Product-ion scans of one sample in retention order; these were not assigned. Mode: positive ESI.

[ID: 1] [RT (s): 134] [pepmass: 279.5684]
"m/e","int"
"110.974","267"
"119.003","181"
"139.074","174"
"158.995","174"
"166.932","242"
"168.075","149"
"169.049","221"
"170.996","165"
"175.013","137"
"183.061","167"
"185.081","205"
"186.011","140"
"187.067","179"
"189.007","184"
"195.020","233"
"197.011","133"
"202.060","284"
"211.055","198"
"212.072","179"
"221.077","142"
"224.086","216"
"227.878","163"
"235.061","170"
"241.004","212"
"243.050","186"
"244.044","195"
"253.034","356"
"255.105","188"
"256.871","137"
"259.062","1000"
"261.038","244"
"263.009","188"
"265.031","242"
"268.073","546"
"276.953","223"
"277.076","460"
//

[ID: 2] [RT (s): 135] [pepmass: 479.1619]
"m/e","int"
"127.036","267"
"133.047","231"
"153.055","238"
"153.070","231"
"158.053","192"
"169.045","231"
"178.061","371"
"185.082","267"
"186.082","231"
"189.055","215"
"194.057","541"
"195.065","251"
"209.082","837"
"209.169","260"
"210.092","208"
"222.067","195"
"227.089","1000"
"229.108","234"
"248.022","156"
"251.080","156"
"263.092","218"
"277.103","127"
"280.156","309"
"281.101","739"
"282.104","384"
"299.061","264"
"299.110","355"
"300.097","208"
"301.119","186"
"311.118","443"
"352.104","218"
"391.278","199"
"404.057","257"
"445.183","140"
"460.487","274"
"477.248","296"
//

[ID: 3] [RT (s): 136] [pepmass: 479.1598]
"m/e","int"
"97.028","165"
"133.050","421"
"145.051","108"
"161.054","124"
"178.063","314"
"179.031","154"
"181.049","122"
"182.061","416"
"184.078","124"
"185.081","703"
"186.082","456"
"194.057","187"
"195.062","127"
"197.080","476"
"198.086","157"
"209.081","570"
"217.066","119"
"227.092","1000"
"228.095","184"
"233.003","111"
"251.096","171"
"252.058","133"
"281.100","630"
"282.107","240"
"298.161","111"
"299.114","460"
"311.114","256"
"313.111","157"
"317.121","314"
"318.121","119"
"368.087","205"
"392.816","121"
"400.447","129"
"405.861","119"
"433.129","132"
"477.241","157"
//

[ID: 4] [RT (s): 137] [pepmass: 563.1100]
"m/e","int"
"158.995","254"
"185.084","181"
"195.020","251"
"201.011","215"
"221.036","187"
"237.026","208"
"253.966","181"
"254.995","178"
"255.159","184"
"268.014","178"
"274.048","184"
"283.159","275"
"295.054","296"
"298.045","320"
"327.082","233"
"339.147","257"
"350.093","208"
"366.062","202"
"370.057","193"
"385.084","205"
"388.796","202"
"403.099","620"
"440.034","202"
"442.867","178"
"470.695","269"
"498.506","208"
"502.155","196"
"503.149","196"
"505.430","205"
"516.676","215"
"517.122","1000"
"518.131","266"
"535.131","456"
"535.177","275"
"536.144","260"
"553.090","190"
//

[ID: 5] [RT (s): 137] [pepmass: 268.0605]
"m/e","int"
"103.074","215"
"127.038","233"
"128.041","49"
"128.986","160"
"133.045","224"
"183.080","270"
"185.080","298"
"195.017","224"
"209.008","181"
"212.915","215"
"244.028","224"
"245.051","147"
"246.962","212"
"251.085","252"
"253.163","1000"
"254.039","196"
"255.052","325"
"259.068","460"
//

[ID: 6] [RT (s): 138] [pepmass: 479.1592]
"m/e","int"
"153.060","306"
"185.082","1000"
"194.046","180"
"197.075","212"
"198.080","198"
"209.076","255"
"209.132","247"
"227.097","362"
"228.100","153"
"251.078","153"
"251.112","137"
"277.880","182"
"280.026","255"
"281.101","528"
"283.899","201"
"294.005","209"
"299.115","298"
"309.099","158"
"311.107","153"
"312.115","182"
"317.123","273"
"351.867","239"
"368.809","268"
"382.935","177"
"383.048","273"
"387.128","214"
"402.103","233"
"403.165","161"
"416.865","131"
"433.168","169"
"441.853","276"
"444.240","153"
"444.836","161"
"464.093","239"
"472.981","110"
"477.197","206"
//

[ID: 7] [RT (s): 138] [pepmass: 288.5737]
"m/e","int"
"97.027","231"
"153.075","98"
"155.178","250"
"169.044","326"
"179.024","177"
"184.094","187"
"185.078","376"
"202.050","367"
"231.116","329"
"232.124","269"
"233.070","193"
"233.100","354"
"237.031","158"
"251.159","288"
"251.909","161"
"259.063","313"
"268.070","1000"
//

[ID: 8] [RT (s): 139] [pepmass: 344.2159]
"m/e","int"
"89.063","59"
"133.087","173"
"177.111","62"
"214.120","65"
"221.143","38"
"327.202","1000"
"328.202","186"
"329.207","30"
//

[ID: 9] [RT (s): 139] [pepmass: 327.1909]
"m/e","int"
"89.062","328"
"132.067","163"
"133.085","1000"
"157.042","138"
"177.108","436"
"178.112","161"
"185.156","151"
"216.029","197"
"218.026","224"
"239.146","293"
"254.856","120"
"265.958","120"
"283.175","200"
"285.878","234"
"291.080","165"
"291.206","96"
"311.135","208"
"324.925","175"
"325.180","157"
"325.270","116"
//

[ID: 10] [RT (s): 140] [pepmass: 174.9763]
"m/e","int"
"86.095","135"
"106.987","117"
"115.034","186"
"138.961","25"
"156.981","182"
"159.831","38"
"174.978","1000"
//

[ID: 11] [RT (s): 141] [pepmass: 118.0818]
"m/e","int"
"116.965","168"
"118.063","86"
"118.085","1000"
"118.106","70"
//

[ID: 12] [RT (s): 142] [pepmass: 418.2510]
"m/e","int"
"90.061","124"
"101.055","130"
"129.097","57"
"133.083","132"
"135.080","59"
"146.095","134"
"149.095","78"
"177.108","89"
"189.117","105"
"221.116","95"
"232.127","95"
"233.138","97"
"254.111","90"
"262.840","121"
"266.858","124"
"275.189","64"
"295.185","68"
"296.177","113"
"301.848","84"
"312.846","123"
"362.431","97"
"368.901","127"
"372.877","46"
"376.924","142"
"381.959","91"
"383.189","68"
"389.228","67"
"396.869","108"
"399.003","97"
"400.988","88"
"401.236","1000"
"402.248","94"
//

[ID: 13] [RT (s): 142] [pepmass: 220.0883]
"m/e","int"
"154.058","1000"
"176.069","621"
"184.966","310"
"186.007","697"
"192.177","124"
"195.949","338"
"198.079","559"
//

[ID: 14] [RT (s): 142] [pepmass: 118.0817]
"m/e","int"
"80.499","28"
"99.002","127"
"118.084","1000"
//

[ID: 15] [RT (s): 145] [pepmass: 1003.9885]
"m/e","int"
"84.077","252"
"107.965","219"
"135.163","46"
"167.022","211"
"262.991","172"
"321.954","254"
"328.982","239"
"403.064","46"
"413.902","193"
"423.428","283"
"492.846","201"
"506.951","49"
"552.414","41"
"671.725","87"
"751.629","95"
"769.971","75"
"775.307","172"
"791.236","46"
"837.452","165"
"844.239","144"
"891.345","100"
"921.968","131"
"923.950","201"
"944.000","1000"
"944.087","129"
"944.113","180"
"944.978","383"
"945.051","177"
"946.004","280"
"969.269","105"
//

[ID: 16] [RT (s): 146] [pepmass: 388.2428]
"m/e","int"
"133.086","357"
"147.066","91"
"157.096","111"
"161.127","88"
"162.064","76"
"177.109","450"
"179.150","88"
"182.130","78"
"195.122","77"
"207.134","340"
"207.242","143"
"226.154","84"
"239.154","93"
"251.165","105"
"266.864","82"
"283.170","49"
"310.910","53"
"327.199","136"
"334.836","103"
"339.899","78"
"350.858","83"
"351.046","75"
"351.878","91"
"352.885","60"
"353.214","106"
"361.380","123"
"363.004","54"
"368.860","94"
"369.884","31"
"370.882","194"
"371.230","1000"
"371.277","123"
"371.387","73"
"372.230","255"
//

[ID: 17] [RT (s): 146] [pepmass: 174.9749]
"m/e","int"
"95.084","1000"
"116.974","830"
"151.942","430"
"154.936","620"
"169.947","220"
//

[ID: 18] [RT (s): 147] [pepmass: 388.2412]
"m/e","int"
"89.059","55"
"109.027","35"
"133.083","221"
"134.086","40"
"177.110","99"
"207.134","34"
"221.139","34"
"283.183","62"
"327.199","64"
"370.890","30"
"371.228","1000"
"372.231","260"
//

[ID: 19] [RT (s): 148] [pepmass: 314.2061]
"m/e","int"
"102.095","74"
"103.075","324"
"105.038","104"
"133.087","174"
"147.100","163"
"177.112","56"
"181.048","81"
"256.202","80"
"259.033","51"
"278.031","102"
"279.141","74"
"297.191","1000"
"297.237","87"
"297.997","34"
"298.192","240"
"298.245","45"
"299.915","72"
//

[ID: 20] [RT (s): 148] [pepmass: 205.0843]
"m/e","int"
"89.894","167"
"161.067","1000"
"181.037","842"
"183.077","889"
"187.022","528"
"188.017","574"
"189.037","481"
//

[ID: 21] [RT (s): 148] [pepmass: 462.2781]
"m/e","int"
"89.049","80"
"101.057","154"
"133.086","144"
"145.087","153"
"177.112","99"
"187.104","63"
"189.108","79"
"195.131","82"
"196.127","78"
"207.143","84"
"215.123","60"
"225.007","60"
"244.975","78"
"246.173","88"
"251.146","97"
"280.069","82"
"281.900","89"
"296.170","96"
"312.835","76"
"332.863","83"
"338.038","85"
"357.800","88"
"371.145","57"
"372.883","75"
"401.248","79"
"403.119","58"
"406.902","82"
"422.829","69"
"428.823","65"
"428.861","80"
"434.883","60"
"445.264","1000"
"445.472","65"
"446.180","70"
"446.260","311"
"447.267","167"
//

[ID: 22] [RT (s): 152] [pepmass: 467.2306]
"m/e","int"
"139.892","130"
"239.032","180"
"246.980","410"
"256.080","820"
"266.198","590"
"272.884","482"
"300.836","345"
"315.853","518"
"331.214","381"
"332.836","755"
"334.860","590"
"347.139","396"
"368.899","1000"
"375.814","633"
"376.823","820"
"377.155","561"
"378.799","165"
"392.835","698"
"402.466","468"
"403.370","662"
"408.082","187"
"412.869","468"
"413.875","532"
"419.172","619"
"421.074","546"
"424.860","597"
"425.925","482"
"428.844","784"
"431.862","345"
"436.962","554"
"446.857","504"
"450.860","439"
"452.989","201"
"463.775","827"
"465.178","504"
//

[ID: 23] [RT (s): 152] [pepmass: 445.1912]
"m/e","int"
"133.065","264"
"147.073","114"
"159.124","198"
"177.111","315"
"187.112","188"
"189.087","108"
"192.036","200"
"193.047","102"
"201.159","168"
"211.075","108"
"235.129","112"
"265.142","1000"
"265.185","157"
"266.149","88"
"284.152","115"
"284.184","194"
"285.128","139"
"302.164","115"
"305.101","225"
"330.825","137"
"330.939","37"
"338.033","145"
"369.395","35"
"371.109","192"
"376.996","129"
"384.223","86"
"385.140","135"
"396.059","157"
"399.014","45"
"412.040","215"
"425.013","102"
"425.237","68"
"427.418","221"
"428.855","137"
"434.176","186"
"437.924","112"
//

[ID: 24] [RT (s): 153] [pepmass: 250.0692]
"m/e","int"
"75.041","141"
"97.039","181"
"98.973","99"
"107.049","534"
"115.035","123"
"133.044","250"
"145.051","161"
"168.924","116"
"170.995","148"
"172.038","146"
"174.939","129"
"177.004","91"
"184.056","538"
"185.040","178"
"186.919","175"
"193.022","121"
"193.063","1000"
"197.026","151"
"207.015","128"
"208.030","212"
"209.946","97"
"216.959","102"
"219.018","323"
"222.941","158"
"224.065","141"
"227.976","133"
"228.111","119"
"231.014","151"
"232.897","118"
"237.030","531"
"241.075","224"
//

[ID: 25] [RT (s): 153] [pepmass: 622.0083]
"m/e","int"
"186.964","211"
"207.985","253"
"229.919","376"
"233.061","286"
"248.915","374"
"267.931","345"
"269.933","208"
"272.926","225"
"287.949","739"
"289.936","213"
"309.952","365"
"329.958","236"
"331.956","239"
"332.933","216"
"352.154","213"
"371.974","205"
"373.271","188"
"373.948","258"
"391.975","320"
"393.972","941"
"415.143","230"
"416.046","222"
"431.008","272"
"455.989","609"
"475.993","722"
"477.048","320"
"477.995","317"
"478.978","315"
"494.017","188"
"499.130","250"
"501.271","208"
"523.525","284"
"526.504","317"
"540.006","1000"
"607.680","236"
"613.977","236"
//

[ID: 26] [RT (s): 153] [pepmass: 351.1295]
"m/e","int"
"101.068","760"
"132.093","120"
"163.042","570"
"167.064","640"
"177.843","180"
"204.064","820"
"207.001","560"
"247.058","960"
"269.200","710"
"272.862","640"
"300.091","180"
"329.018","570"
"330.031","1000"
"331.222","610"
"332.903","680"
"333.173","820"
"338.116","630"
"349.194","460"
//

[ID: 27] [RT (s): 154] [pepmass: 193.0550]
"m/e","int"
"88.958","319"
"91.045","293"
"123.961","297"
"126.000","83"
"135.042","341"
"139.039","153"
"150.079","354"
"156.964","467"
"158.969","389"
"162.992","223"
"163.017","393"
"170.953","336"
"174.972","1000"
"175.994","301"
"176.985","738"
//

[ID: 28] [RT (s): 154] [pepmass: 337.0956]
"m/e","int"
"116.067","682"
"127.036","1000"
"136.069","800"
"153.042","654"
"199.050","936"
"219.015","909"
"221.119","773"
"240.894","518"
"244.153","718"
"256.869","836"
"316.896","800"
"319.035","745"
"330.151","364"
//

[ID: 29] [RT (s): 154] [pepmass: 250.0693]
"m/e","int"
"97.028","62"
"102.970","51"
"107.048","252"
"108.055","142"
"110.012","120"
"115.037","92"
"116.047","53"
"119.020","82"
"133.047","198"
"137.027","55"
"140.988","53"
"143.005","52"
"149.094","48"
"161.009","59"
"163.116","61"
"164.039","70"
"173.085","49"
"177.006","107"
"178.053","59"
"181.000","46"
"184.057","319"
"184.901","49"
"189.214","53"
"193.062","1000"
"194.901","47"
"201.005","222"
"202.069","184"
"207.004","48"
"219.016","261"
"221.048","92"
"223.066","96"
"230.990","72"
"231.032","50"
"233.970","55"
"237.026","143"
//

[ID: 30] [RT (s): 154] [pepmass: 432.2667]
"m/e","int"
"87.056","31"
"89.060","54"
"133.086","139"
"134.095","35"
"177.111","89"
"283.172","32"
"371.228","31"
"414.140","33"
"415.252","1000"
"416.256","237"
//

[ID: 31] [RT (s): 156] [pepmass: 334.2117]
"m/e","int"
"215.127","1000"
"216.129","57"
//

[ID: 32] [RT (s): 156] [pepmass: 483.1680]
"m/e","int"
"137.064","1000"
"138.062","460"
"165.070","340"
"203.057","500"
"222.069","473"
"223.050","493"
"225.085","746"
"226.091","546"
"237.088","593"
"245.033","660"
"265.086","460"
"278.082","700"
"315.135","460"
"327.187","247"
"331.078","433"
"362.094","433"
"369.047","447"
"399.096","433"
"410.245","533"
"410.856","120"
"415.090","573"
"427.337","480"
"428.849","673"
"429.856","387"
"434.011","440"
"445.197","453"
"446.294","473"
"447.191","500"
"450.833","373"
"452.987","520"
"455.117","693"
"463.188","580"
"464.860","580"
"466.085","320"
"466.780","666"
//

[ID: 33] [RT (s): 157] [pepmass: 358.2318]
"m/e","int"
"89.059","40"
"103.074","167"
"133.085","50"
"147.101","77"
"177.112","73"
"341.217","1000"
"342.217","150"
//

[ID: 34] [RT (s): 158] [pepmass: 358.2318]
"m/e","int"
"103.073","136"
"133.087","180"
"147.103","132"
"161.056","47"
"165.118","35"
"177.114","58"
"191.133","46"
"201.121","35"
"207.102","39"
"209.080","54"
"221.142","48"
"255.161","30"
"292.897","41"
"299.939","30"
"340.909","31"
"341.216","1000"
"342.217","166"
"356.177","37"
//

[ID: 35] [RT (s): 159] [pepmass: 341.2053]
"m/e","int"
"83.083","409"
"89.064","270"
"103.074","719"
"133.086","810"
"134.101","55"
"147.101","1000"
"147.151","427"
"167.066","215"
"177.110","434"
"181.051","310"
"209.143","248"
"231.064","416"
"252.070","288"
"265.071","310"
"300.105","215"
"305.148","310"
"308.000","263"
"308.935","252"
"309.983","212"
"321.885","193"
"321.907","277"
"322.679","482"
"323.024","212"
"324.092","332"
"327.076","307"
"334.878","146"
"339.139","237"
"339.180","248"
//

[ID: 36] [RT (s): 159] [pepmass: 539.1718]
"m/e","int"
"140.043","430"
"159.111","302"
"167.075","384"
"175.034","419"
"212.910","419"
"279.018","372"
"311.121","128"
"313.074","831"
"325.105","151"
"341.173","494"
"342.093","622"
"347.144","413"
"361.154","407"
"375.053","366"
"383.104","436"
"392.829","413"
"411.837","419"
"423.130","360"
"429.891","151"
"446.842","250"
"457.953","988"
"459.058","506"
"470.067","518"
"482.889","273"
"487.028","215"
"498.987","314"
"507.402","122"
"507.507","1000"
"507.987","157"
"509.993","738"
"511.075","419"
"513.788","198"
"518.820","448"
"526.988","453"
"535.208","203"
"535.751","378"
//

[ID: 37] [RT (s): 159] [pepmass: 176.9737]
"m/e","int"
"127.950","177"
"131.052","775"
"132.034","863"
"140.073","725"
"140.979","686"
"156.984","980"
"157.967","765"
"158.002","735"
"159.973","1000"
"161.009","883"
//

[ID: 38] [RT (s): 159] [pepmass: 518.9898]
"m/e","int"
"133.059","65"
"199.103","251"
"247.920","251"
"257.076","238"
"271.932","286"
"295.116","242"
"304.082","372"
"307.113","173"
"309.037","346"
"309.133","247"
"309.191","338"
"319.938","190"
"321.927","277"
"330.821","221"
"337.178","364"
"351.193","359"
"378.176","134"
"410.825","173"
"413.155","359"
"433.120","364"
"453.946","260"
"481.093","368"
"498.489","675"
"499.281","545"
"499.668","78"
"506.032","355"
"507.498","1000"
"508.004","987"
"508.493","299"
//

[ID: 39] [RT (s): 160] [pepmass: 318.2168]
"m/e","int"
"98.973","95"
"109.102","42"
"129.095","63"
"151.076","60"
"158.975","55"
"161.990","92"
"173.063","50"
"189.043","125"
"199.133","1000"
"199.168","45"
"200.152","66"
"201.154","66"
"211.077","59"
"215.122","34"
"230.053","75"
"231.052","49"
"239.927","48"
"266.947","52"
"273.105","84"
"283.220","89"
"288.926","39"
"292.109","65"
"296.068","37"
"297.129","157"
"301.043","46"
"315.903","49"
"316.208","69"
//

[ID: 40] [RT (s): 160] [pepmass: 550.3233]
"m/e","int"
"89.062","282"
"101.057","169"
"133.082","343"
"145.013","150"
"172.093","174"
"177.110","178"
"189.113","439"
"195.132","157"
"201.005","197"
"207.061","209"
"268.082","181"
"271.093","143"
"271.118","160"
"283.183","204"
"293.115","185"
"304.332","193"
"324.873","169"
"347.073","134"
"373.962","157"
"387.423","211"
"388.890","143"
"434.068","153"
"445.279","174"
"480.089","200"
"481.263","143"
"491.112","153"
"524.836","171"
"526.504","235"
"526.995","169"
"533.323","1000"
"534.197","157"
"534.314","547"
"535.185","157"
"547.984","183"
"548.335","153"
"548.669","150"
//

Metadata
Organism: Homo sapiens
Mass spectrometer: maXis
Run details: clinical group: healthy; method: C18 reverse phase, ESI positive, maXis; extract: ethanol-water 1:1; material: facial skin swab
Data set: Shiseido skin samples
